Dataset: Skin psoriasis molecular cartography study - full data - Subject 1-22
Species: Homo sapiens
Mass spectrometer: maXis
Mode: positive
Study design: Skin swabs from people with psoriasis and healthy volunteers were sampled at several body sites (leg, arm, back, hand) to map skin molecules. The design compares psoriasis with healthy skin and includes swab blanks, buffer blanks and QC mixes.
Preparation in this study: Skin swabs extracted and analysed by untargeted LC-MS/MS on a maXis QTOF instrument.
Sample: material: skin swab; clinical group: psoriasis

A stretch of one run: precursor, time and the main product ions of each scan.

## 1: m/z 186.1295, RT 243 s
**vs > 70 %** 163.115 / 186.129 / 181.127
**m 10–30 %** 163.093 / 127.092
**w ≤ 10 %** 182.126 / 164.122 / 145.108 / 169.127 / 163.029 / 79.019 / 177.015 / 84.958 / 165.120

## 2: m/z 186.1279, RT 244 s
**vs > 70 %** 163.114 / 186.130
**m 10–30 %** 181.126 / 145.102 / 164.118
**w ≤ 10 %** 127.092 / 182.124 / 123.120 / 163.966 / 135.941

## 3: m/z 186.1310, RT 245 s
**vs > 70 %** 163.115
**s 30–70 %** 186.130
**m 10–30 %** 181.126 / 164.115 / 127.096
**w ≤ 10 %** 118.945 / 95.085 / 168.143 / 145.103 / 165.120 / 109.063 / 161.095 / 107.047 / 179.138

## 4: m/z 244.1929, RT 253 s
**vs > 70 %** 226.180
**m 10–30 %** 97.070 / 163.152 / 226.216 / 117.998
**w ≤ 10 %** 157.020 / 223.083 / 201.182 / 226.997 / 227.164 / 239.992 / 209.156 / 227.195

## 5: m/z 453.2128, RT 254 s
**vs > 70 %** 453.208
**m 10–30 %** 451.266 / 293.206 / 207.072 / 309.167 / 315.121
**w ≤ 10 %** 235.099 / 177.122 / 189.119 / 251.127 / 436.238 / 209.080 / 342.002 / 353.190

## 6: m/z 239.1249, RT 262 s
**vs > 70 %** 239.128
**m 10–30 %** 211.062 / 219.112
**w ≤ 10 %** 84.878

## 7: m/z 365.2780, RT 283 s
**vs > 70 %** 262.217 / 307.266 / 85.027
**s 30–70 %** 171.022 / 185.128 / 240.236 / 263.224 / 267.137 / 307.298 / 173.073 / 243.099 / 239.201 / 251.128 / 363.215

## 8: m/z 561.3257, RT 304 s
**vs > 70 %** 387.241 / 373.225 / 111.081 / 543.326
**s 30–70 %** 227.130 / 525.311 / 189.111 / 355.221 / 415.238 / 232.132 / 245.135 / 345.194
**m 10–30 %** 369.220 / 527.285

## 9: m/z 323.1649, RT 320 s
**vs > 70 %** 323.168
**m 10–30 %** 176.083 / 321.148 / 170.074 / 321.201 / 213.093 / 177.096 / 259.208 / 151.076 / 270.127
**w ≤ 10 %** 269.119 / 230.131 / 158.109 / 289.018

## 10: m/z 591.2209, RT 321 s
**vs > 70 %** 247.058
**s 30–70 %** 325.139 / 327.155 / 137.063 / 295.136 / 151.079
**m 10–30 %** 219.103 / 201.091 / 239.080 / 204.102 / 203.102 / 291.186 / 421.231 / 333.116

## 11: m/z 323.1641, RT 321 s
**vs > 70 %** 323.168
**s 30–70 %** 321.196
**m 10–30 %** 193.093 / 201.109 / 305.319 / 265.294 / 251.114 / 189.087 / 295.045 / 231.115 / 107.049 / 267.130 / 168.036 / 198.099

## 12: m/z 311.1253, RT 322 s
**vs > 70 %** 311.122
**s 30–70 %** 142.941 / 181.123 / 268.265
**m 10–30 %** 293.242 / 309.218 / 309.254 / 295.231
**w ≤ 10 %** 252.121 / 120.971

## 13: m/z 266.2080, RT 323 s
**vs > 70 %** 266.210
**m 10–30 %** 232.143

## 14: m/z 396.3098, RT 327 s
**vs > 70 %** 396.309
**m 10–30 %** 85.030
**w ≤ 10 %** 319.104 / 291.062 / 303.220 / 377.256 / 179.110 / 97.098 / 127.052 / 217.197 / 218.072 / 373.133 / 379.320 / 357.283

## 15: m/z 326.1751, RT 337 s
**vs > 70 %** 326.177
**s 30–70 %** 165.120
**m 10–30 %** 98.059 / 131.051 / 111.038 / 204.135 / 285.277 / 162.058 / 207.031 / 269.142 / 150.092 / 324.301 / 235.057 / 311.184

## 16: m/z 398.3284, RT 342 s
**vs > 70 %** 398.323
**m 10–30 %** 85.030 / 296.299
**w ≤ 10 %** 379.240 / 137.061 / 204.150 / 191.005 / 210.116 / 292.195 / 337.069 / 217.197 / 215.102 / 339.237 / 382.096

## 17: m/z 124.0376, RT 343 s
**vs > 70 %** 124.085
**m 10–30 %** 124.035 / 123.089 / 123.040

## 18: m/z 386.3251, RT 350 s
**vs > 70 %** 386.325
**w ≤ 10 %** 216.098 / 230.107 / 245.067 / 225.210 / 184.071 / 370.314 / 310.218

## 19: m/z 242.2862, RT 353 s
**vs > 70 %** 242.286
**w ≤ 10 %** 212.766 / 181.201 / 240.168 / 225.088 / 163.089

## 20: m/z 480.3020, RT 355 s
**vs > 70 %** 339.291
**s 30–70 %** 340.294
**m 10–30 %** 282.279 / 308.295
**w ≤ 10 %** 289.134 / 338.273 / 283.285 / 139.110 / 341.290 / 311.231 / 410.166 / 140.067 / 187.116 / 478.341

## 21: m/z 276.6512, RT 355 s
**vs > 70 %** 133.098 / 219.224 / 203.086 / 174.981
**s 30–70 %** 163.017 / 123.115 / 165.159 / 241.005 / 235.958
**m 10–30 %** 254.154

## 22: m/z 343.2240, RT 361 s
**vs > 70 %** 343.223
**m 10–30 %** 137.092 / 123.119 / 229.107 / 283.263 / 174.091 / 197.134 / 296.301 / 137.129 / 341.257 / 255.133 / 164.120 / 325.213 / 309.283

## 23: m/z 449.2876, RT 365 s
**vs > 70 %** 449.289
**w ≤ 10 %** 227.181 / 447.336 / 385.145 / 237.124 / 265.173 / 317.119 / 431.338 / 427.009 / 428.120

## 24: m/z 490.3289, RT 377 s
**vs > 70 %** 490.327
**s 30–70 %** 318.310
**m 10–30 %** 155.006 / 355.109 / 131.032 / 383.138 / 472.174 / 180.178 / 345.232 / 198.051
**w ≤ 10 %** 207.051 / 323.263 / 147.114 / 338.337

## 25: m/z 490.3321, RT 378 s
**vs > 70 %** 490.331
**m 10–30 %** 318.312 / 488.325
**w ≤ 10 %** 336.324 / 337.328 / 153.086 / 488.254 / 317.213 / 206.090 / 249.158 / 301.139 / 206.184 / 142.020 / 297.066

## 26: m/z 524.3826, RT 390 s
**vs > 70 %** 184.073
**m 10–30 %** 104.108 / 506.357
**w ≤ 10 %** 443.334 / 507.371 / 444.332 / 185.078 / 151.152 / 341.313 / 125.001 / 113.133

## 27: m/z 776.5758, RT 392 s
**vs > 70 %** 776.571
**s 30–70 %** 693.997
**m 10–30 %** 759.566 / 213.221 / 175.093 / 221.145 / 227.936 / 323.218 / 368.131 / 338.930 / 412.281 / 449.988 / 773.517
**w ≤ 10 %** 561.960

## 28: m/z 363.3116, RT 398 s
**vs > 70 %** 195.118 / 361.358
**s 30–70 %** 89.056 / 107.071
**m 10–30 %** 269.295 / 133.085 / 108.072 / 97.098 / 177.117 / 258.241 / 169.198 / 251.107 / 270.302 / 213.209

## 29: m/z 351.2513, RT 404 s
**vs > 70 %** 351.247
**m 10–30 %** 349.132 / 184.072 / 331.303 / 93.067 / 151.090 / 333.125 / 349.274 / 117.095 / 264.263
**w ≤ 10 %** 175.921 / 349.347 / 322.828

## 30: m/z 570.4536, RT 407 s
**vs > 70 %** 570.456
**s 30–70 %** 371.220
**m 10–30 %** 89.057 / 85.101 / 553.441
**w ≤ 10 %** 271.109 / 221.137 / 133.091 / 183.067 / 371.340 / 535.363 / 551.384 / 107.051 / 271.131

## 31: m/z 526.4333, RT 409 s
**vs > 70 %** 327.201
**s 30–70 %** 526.436 / 509.410 / 133.087
**m 10–30 %** 328.203 / 510.410 / 99.079
**w ≤ 10 %** 134.091 / 184.076 / 189.159 / 176.105 / 366.289 / 451.330 / 89.057

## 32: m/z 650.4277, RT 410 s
**vs > 70 %** 184.075
**w ≤ 10 %** 185.079 / 355.182 / 101.045 / 169.089 / 178.999 / 107.085 / 177.090 / 477.094 / 175.147 / 461.345 / 393.192 / 109.099 / 296.131

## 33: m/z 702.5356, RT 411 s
**vs > 70 %** 702.532 / 184.074
**m 10–30 %** 685.502 / 283.263 / 227.241 / 133.086 / 165.158 / 178.112 / 209.077 / 177.107
**w ≤ 10 %** 183.212 / 499.365 / 131.068 / 377.267

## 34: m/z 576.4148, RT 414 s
**vs > 70 %** 576.416
**w ≤ 10 %** 496.415 / 177.115 / 269.212 / 225.021 / 539.354 / 496.351 / 333.230 / 203.035 / 257.189 / 179.106 / 393.242 / 145.125 / 271.267

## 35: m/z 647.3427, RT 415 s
**vs > 70 %** 647.344
**m 10–30 %** 527.390
**w ≤ 10 %** 321.239 / 528.391 / 172.146 / 108.081 / 291.222 / 200.106 / 377.234 / 181.119 / 248.213 / 485.359 / 242.033 / 451.307

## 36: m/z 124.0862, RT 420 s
**vs > 70 %** 124.087
**m 10–30 %** 124.037

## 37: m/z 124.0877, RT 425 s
**vs > 70 %** 124.086
**w ≤ 10 %** 85.943 / 104.022

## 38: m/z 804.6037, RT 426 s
**vs > 70 %** 184.073 / 804.607
**m 10–30 %** 177.112 / 133.086
**w ≤ 10 %** 787.585 / 801.532 / 283.259 / 788.577 / 197.226 / 493.320 / 770.424 / 312.153 / 175.084 / 289.178

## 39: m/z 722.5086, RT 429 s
**vs > 70 %** 722.512
**w ≤ 10 %** 720.433 / 719.448 / 227.130 / 399.239 / 206.085 / 177.121 / 283.256 / 133.107 / 295.146 / 361.262 / 451.304 / 153.088 / 263.210

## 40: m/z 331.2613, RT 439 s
**vs > 70 %** 331.264
**s 30–70 %** 187.152 / 313.272 / 147.069 / 81.067 / 237.193
**m 10–30 %** 203.180 / 125.136 / 175.151 / 119.088 / 206.199 / 286.213 / 249.188 / 314.272

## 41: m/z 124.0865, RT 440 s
**vs > 70 %** 124.086
**w ≤ 10 %** 84.043

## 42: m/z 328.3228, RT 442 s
**vs > 70 %** 311.275
**s 30–70 %** 207.140 / 267.172

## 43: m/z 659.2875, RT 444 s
**vs > 70 %** 659.282
**m 10–30 %** 391.168 / 637.311 / 129.086
**w ≤ 10 %** 309.226 / 283.259 / 656.521 / 188.121 / 639.305 / 95.088 / 479.152 / 655.432 / 251.097 / 183.113

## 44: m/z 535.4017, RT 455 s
**vs > 70 %** 133.086 / 177.110
**s 30–70 %** 529.363 / 89.060 / 357.339 / 526.890 / 525.285
**m 10–30 %** 377.211 / 529.872 / 417.233 / 535.402 / 333.192 / 269.286 / 221.142

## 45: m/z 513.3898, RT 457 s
**vs > 70 %** 177.112 / 133.085
**s 30–70 %** 89.060 / 333.197 / 507.353 / 395.729 / 505.372
**m 10–30 %** 313.306 / 413.287 / 377.213 / 221.138 / 195.120 / 384.235 / 97.099

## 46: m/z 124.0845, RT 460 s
**vs > 70 %** 124.087
**s 30–70 %** 124.034
**w ≤ 10 %** 123.089

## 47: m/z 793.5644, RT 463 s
**vs > 70 %** 793.567
**w ≤ 10 %** 133.088 / 177.111 / 789.612 / 790.600 / 791.525 / 791.620 / 117.088 / 226.269 / 465.349 / 184.071 / 387.270 / 435.340 / 276.214

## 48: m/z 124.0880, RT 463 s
**vs > 70 %** 124.087
**w ≤ 10 %** 115.966

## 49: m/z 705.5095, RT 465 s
**vs > 70 %** 705.511
**m 10–30 %** 184.073
**w ≤ 10 %** 702.558 / 703.573 / 703.452 / 133.089 / 703.508 / 579.980 / 259.102 / 495.360 / 423.304 / 134.084 / 701.569 / 126.100

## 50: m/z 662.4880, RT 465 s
**vs > 70 %** 662.491
**w ≤ 10 %** 659.446 / 660.455 / 103.055 / 539.964 / 189.111 / 338.184 / 659.870 / 295.117 / 273.131 / 545.387 / 184.069 / 237.112 / 355.206

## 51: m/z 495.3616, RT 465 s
**vs > 70 %** 495.367
**w ≤ 10 %** 461.344 / 381.271 / 177.115 / 479.377 / 221.192 / 305.178 / 191.123 / 211.138 / 443.369 / 231.157 / 291.232 / 196.126 / 159.115

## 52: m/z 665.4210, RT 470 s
**vs > 70 %** 665.421
**m 10–30 %** 409.180
**w ≤ 10 %** 663.471 / 663.409 / 410.176 / 491.344 / 195.064 / 132.096 / 605.445 / 492.337 / 115.069 / 237.155 / 380.181 / 478.317

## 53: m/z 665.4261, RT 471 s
**vs > 70 %** 665.422
**m 10–30 %** 663.444
**w ≤ 10 %** 171.020 / 121.009 / 133.091 / 644.583 / 173.078 / 645.422 / 237.195 / 401.285 / 205.142 / 153.001 / 195.136 / 463.387

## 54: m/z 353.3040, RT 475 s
**vs > 70 %** 331.301
**m 10–30 %** 332.304 / 353.303
**w ≤ 10 %** 313.296 / 120.044 / 111.117 / 99.064 / 253.291 / 95.016 / 267.261 / 97.044 / 349.314 / 127.096 / 314.291

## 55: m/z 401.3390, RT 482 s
**vs > 70 %** 401.341
**m 10–30 %** 399.251
**w ≤ 10 %** 175.106 / 296.295 / 97.099 / 303.308 / 383.333 / 339.274 / 231.213 / 243.210 / 187.153 / 365.332 / 367.200 / 283.153

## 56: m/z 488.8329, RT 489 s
**vs > 70 %** 488.830
**s 30–70 %** 133.087 / 89.060 / 481.256 / 177.112
**m 10–30 %** 117.088 / 221.138 / 131.072 / 188.105
**w ≤ 10 %** 320.181 / 232.130 / 239.152 / 243.122 / 199.098

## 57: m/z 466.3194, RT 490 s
**vs > 70 %** 177.110 / 466.318
**s 30–70 %** 329.190 / 437.229 / 221.140
**m 10–30 %** 243.162 / 133.083 / 294.323 / 161.129 / 232.132 / 393.212 / 111.115 / 157.081 / 329.683

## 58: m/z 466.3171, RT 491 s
**vs > 70 %** 177.112 / 329.181 / 99.118 / 101.065 / 333.189 / 466.319
**s 30–70 %** 211.127 / 211.239 / 295.069 / 437.227 / 327.185 / 113.133 / 456.336 / 463.256

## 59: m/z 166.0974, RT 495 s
**vs > 70 %** 166.098
**s 30–70 %** 124.086

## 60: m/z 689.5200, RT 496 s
**vs > 70 %** 689.515
**w ≤ 10 %** 686.562 / 687.456 / 685.548 / 175.128 / 685.582 / 432.288 / 495.128 / 347.229 / 389.254 / 511.416 / 633.233 / 291.213 / 621.434

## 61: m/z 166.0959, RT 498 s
**vs > 70 %** 166.097
**m 10–30 %** 124.086
**w ≤ 10 %** 149.089 / 138.107 / 148.089 / 158.104

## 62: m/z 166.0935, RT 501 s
**vs > 70 %** 166.096
**m 10–30 %** 125.069 / 124.082
**w ≤ 10 %** 149.088

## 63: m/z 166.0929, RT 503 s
**vs > 70 %** 124.087
**s 30–70 %** 108.078 / 125.072
**m 10–30 %** 97.072

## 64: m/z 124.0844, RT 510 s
**vs > 70 %** 124.087
**m 10–30 %** 123.093
**w ≤ 10 %** 124.035 / 123.056 / 123.925 / 124.140

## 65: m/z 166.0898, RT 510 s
**vs > 70 %** 124.087
**m 10–30 %** 107.053
**w ≤ 10 %** 151.020 / 125.080

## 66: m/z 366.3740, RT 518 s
**vs > 70 %** 366.369
**s 30–70 %** 284.298
**m 10–30 %** 285.288
**w ≤ 10 %** 280.110 / 336.900 / 281.114 / 306.235 / 347.327 / 284.735 / 285.808 / 310.163 / 285.854

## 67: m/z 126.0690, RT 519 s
**vs > 70 %** 126.066 / 125.084
**w ≤ 10 %** 126.105 / 125.156

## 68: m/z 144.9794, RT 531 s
**vs > 70 %** 144.981 / 121.966
**s 30–70 %** 104.044
**m 10–30 %** 102.072 / 85.039
**w ≤ 10 %** 131.957

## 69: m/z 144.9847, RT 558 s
**vs > 70 %** 144.982 / 121.966
**m 10–30 %** 131.963 / 104.046
**w ≤ 10 %** 122.971

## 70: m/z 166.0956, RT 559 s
**vs > 70 %** 166.097
**m 10–30 %** 124.087
**w ≤ 10 %** 125.109 / 151.008

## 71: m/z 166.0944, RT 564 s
**vs > 70 %** 166.097
**m 10–30 %** 124.083
**w ≤ 10 %** 124.055

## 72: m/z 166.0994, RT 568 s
**vs > 70 %** 166.098
**w ≤ 10 %** 124.088 / 122.076 / 149.078 / 152.066 / 108.004

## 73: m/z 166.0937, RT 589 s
**vs > 70 %** 124.083 / 125.094
**s 30–70 %** 124.070 / 120.963
**m 10–30 %** 149.070
